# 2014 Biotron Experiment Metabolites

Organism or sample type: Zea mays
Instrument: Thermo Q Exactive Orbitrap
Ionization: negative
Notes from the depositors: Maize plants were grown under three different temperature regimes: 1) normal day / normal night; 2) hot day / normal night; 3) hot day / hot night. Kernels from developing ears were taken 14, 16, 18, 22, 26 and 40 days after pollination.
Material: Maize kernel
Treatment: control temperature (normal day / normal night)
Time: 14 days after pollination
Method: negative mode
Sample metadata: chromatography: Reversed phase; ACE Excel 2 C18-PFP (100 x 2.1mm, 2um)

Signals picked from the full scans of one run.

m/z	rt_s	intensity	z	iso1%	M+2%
280.0125	143	1.5e5	1	18	-
273.0223	143	4.3e4	-	-	-
391.0196	143	1.6e5	1	17	-
127.0036	143	6.1e4	-	-	-
352.9626	143	5.2e4	-	-	-
362.9875	143	5.0e4	-	-	-
398.9680	143	4.5e4	-	-	-
397.0356	143	3.7e5	-	-	-
214.9963	143	2.7e5	1	5	-
310.9469	143	2.2e5	-	-	-
325.0145	143	1.8e5	1	9	-
413.0002	143	1.5e5	1	20	-
369.0049	143	1.5e5	-	-	-
273.0017	143	7.5e4	-	-	-
187.0108	143	5.6e4	-	-	-
226.9953	143	4.8e4	-	-	-
294.9748	144	4.8e5	-	-	-
318.9550	144	2.3e5	-	-	-
125.0242	144	1.0e5	-	-	-
362.9634	144	9.2e4	-	-	-
458.9635	144	6.3e4	-	-	-
223.9558	144	6.2e4	-	-	-
456.9650	144	6.1e4	-	-	-
508.9833	144	5.1e4	-	-	-
232.9883	144	4.9e4	-	-	-
142.0507	144	1.1e5	-	-	-
201.9750	144	5.3e4	-	-	-
465.0193	144	5.2e4	-	-	-
386.9421	144	4.7e4	-	-	-
134.9935	144	4.3e4	-	-	-
318.9984	144	3.8e5	-	-	-
130.0223	144	4.4e4	-	-	-
419.0182	145	1.4e5	1	23	-
206.9152	145	7.1e4	-	-	-
258.9505	145	7.1e4	-	-	-
450.9552	145	6.1e4	-	-	-
398.0391	145	5.7e4	-	-	-
272.9923	145	2.6e5	-	-	-
314.9865	145	7.6e4	-	-	-
201.9968	145	5.9e4	-	-	-
111.0086	145	4.0e5	-	-	-
198.9526	145	3.0e5	-	-	-
236.9685	145	2.8e5	-	-	-
440.9997	145	1.2e5	-	-	-
85.0290	145	8.2e4	-	-	-
420.9937	145	6.1e4	-	-	-
180.9897	146	2.7e5	-	-	-
434.9824	146	1.5e5	-	-	-
117.0460	146	1.0e5	-	-	-
301.9946	146	8.0e4	-	-	-
313.0175	146	7.3e4	-	-	-
174.9777	146	3.6e5	1	4	32
176.9358	146	3.4e5	-	-	-
117.0529	146	2.7e5	-	-	-
117.1506	146	1.7e5	-	-	-
116.8870	146	1.2e5	-	-	-
378.9346	146	5.4e4	-	-	-
116.8893	146	5.2e4	-	-	-
515.0002	146	4.7e4	-	-	-
175.0244	146	9.4e4	-	-	-
117.0546	146	7.2e4	-	-	-
222.9563	146	6.4e4	-	-	-
406.9516	146	4.9e4	-	-	-
174.0125	147	1.2e5	-	-	-
376.9867	147	9.6e4	-	-	-
292.9393	147	7.6e4	-	-	-
334.9565	147	6.9e4	-	-	-
256.9712	147	5.6e4	-	-	-
246.9768	147	1.7e5	-	-	-
204.9931	147	4.4e4	-	-	-
216.9438	147	4.4e5	-	-	-
111.0086	147	3.4e5	-	-	-
268.9592	147	3.4e5	-	-	-
258.9597	147	1.3e5	-	-	-
103.0397	147	1.2e5	-	-	-
196.9598	147	8.4e4	-	-	-
101.0241	148	1.9e5	-	-	-
284.9313	148	1.1e5	-	-	-
184.9942	148	4.3e4	-	-	-
116.9863	148	1.5e5	-	-	-
117.0520	149	1.2e5	-	-	-
252.9942	149	1.1e5	-	-	-
127.0036	150	4.4e4	-	-	-
274.9768	150	2.8e5	-	-	-
336.9460	151	1.2e5	-	-	-
127.0036	151	4.9e4	-	-	-
352.9188	151	4.7e4	-	-	-
342.9630	152	8.6e4	-	-	-
404.9330	152	4.3e4	-	-	-
101.0241	153	2.1e5	-	-	-
348.9765	153	6.8e4	-	-	-
100.0036	153	1.4e5	-	-	-
264.9469	153	4.3e4	-	-	-
182.9907	154	5.0e4	-	-	-
127.0035	154	4.9e4	-	-	-
96.9597	154	3.5e5	-	-	-
75.0081	155	2.0e5	-	-	-
144.0302	155	4.7e4	-	-	-
276.0170	156	7.0e4	-	-	-
219.0142	156	5.8e4	-	-	-
388.1170	156	4.6e4	-	-	-
455.1017	156	7.5e4	-	-	-
284.0250	156	6.0e4	-	-	-
377.0856	156	4.3e4	-	-	-
153.0199	157	4.2e4	-	-	-
215.0328	158	9.0e4	-	-	-
130.0871	158	5.5e4	-	-	-
189.0404	158	8.8e4	-	-	-
151.0261	159	2.8e5	1	7	-
111.0085	164	1.4e5	-	-	-
101.0241	165	1.8e5	-	-	-
330.0604	167	6.8e4	-	-	-
134.8649	167	4.3e4	-	-	-
295.1033	169	6.1e4	-	-	-
127.0035	169	5.2e4	-	-	-
75.0081	170	1.9e5	-	-	-
88.9785	171	4.9e4	-	-	-
88.9967	171	4.8e4	-	-	-
357.0553	172	1.1e5	-	-	-
204.0876	173	4.6e4	-	-	-
147.0662	173	1.3e5	-	-	-
244.0651	177	1.1e5	-	-	-
186.9294	177	5.7e4	-	-	-
279.0385	179	1.6e5	1	13	34
311.0497	179	1.2e5	-	-	-
379.0363	179	6.7e4	-	-	-
333.0568	180	6.8e4	-	-	-
164.9474	180	1.2e5	-	-	-
290.0709	181	8.9e4	-	-	-
113.0241	183	1.8e5	-	-	-
205.0228	183	5.8e4	-	-	-
183.0271	184	8.1e4	-	-	-
111.0085	186	8.4e4	-	-	-
115.0400	186	3.7e5	-	-	-
112.9822	187	5.3e4	-	-	-
78.9585	187	4.4e4	-	-	-
323.0175	188	1.1e5	-	-	-
96.9597	189	2.8e5	-	-	-
112.9822	194	5.4e4	-	-	-
130.0225	196	8.4e4	-	-	-
111.0085	197	1.0e5	-	-	-
125.0241	197	7.0e4	-	-	-
240.9962	197	1.7e5	-	-	-
330.9653	198	7.5e4	-	-	-
284.9865	198	6.0e4	-	-	-
194.9910	198	3.7e5	-	-	-
256.9612	198	9.0e4	-	-	-
262.9779	199	2.5e5	1	9	-
324.9490	199	6.2e4	-	-	-
298.0695	201	1.1e5	1	15	-
204.0511	201	9.2e4	-	-	-
157.0140	202	1.4e5	-	-	-
85.0290	202	1.3e5	-	-	-
219.0142	203	1.8e5	-	-	-
139.0035	203	6.1e4	-	-	-
125.0243	203	8.6e4	-	-	-
321.0487	206	8.7e4	-	-	-
112.9822	206	4.8e4	-	-	-
88.9785	207	4.9e4	-	-	-
147.0662	208	1.4e5	-	-	-
111.0085	210	8.6e4	-	-	-
139.0035	210	6.1e4	-	-	-
88.9784	210	5.3e4	-	-	-
347.9786	210	4.7e4	-	-	-
220.9391	210	1.5e5	-	-	-
125.0242	210	8.5e4	-	-	-
310.0244	212	1.4e5	-	-	-
270.0357	212	7.0e4	-	-	-
306.0125	212	5.6e4	-	-	-
300.0253	212	1.1e5	-	-	-
378.0111	212	9.8e4	1	15	-
334.0041	212	9.1e4	-	-	-
445.9994	212	6.2e4	-	-	-
452.0163	212	4.7e4	-	-	-
383.1216	212	2.7e5	1	21	-
325.9962	212	1.1e5	-	-	-
384.0283	213	1.4e5	1	18	-
247.0257	213	1.9e5	-	-	-
405.1039	213	4.3e4	-	-	-
111.0085	214	8.3e4	-	-	-
429.1244	214	7.1e4	-	-	-
360.0308	214	4.6e4	-	-	-
317.0444	214	8.1e4	-	-	-
238.0252	214	7.4e4	-	-	-
297.1187	217	1.3e5	-	-	-
111.0085	217	8.1e4	-	-	-
146.9610	218	1.8e5	-	-	-
188.0563	219	1.2e5	-	-	-
121.0294	219	5.4e4	-	-	-
210.0379	219	5.0e4	-	-	-
170.0457	221	4.7e4	-	-	-
127.0036	222	4.5e4	-	-	-
111.0085	226	7.5e4	-	-	-
206.9725	226	6.4e4	-	-	-
178.9775	227	1.2e5	-	-	-
663.1093	228	3.4e5	1	26	-
662.1020	228	3.1e5	-	-	-
730.0895	228	2.1e5	1	30	-
540.0531	228	9.9e4	-	-	-
708.1077	228	4.0e5	1	28	9
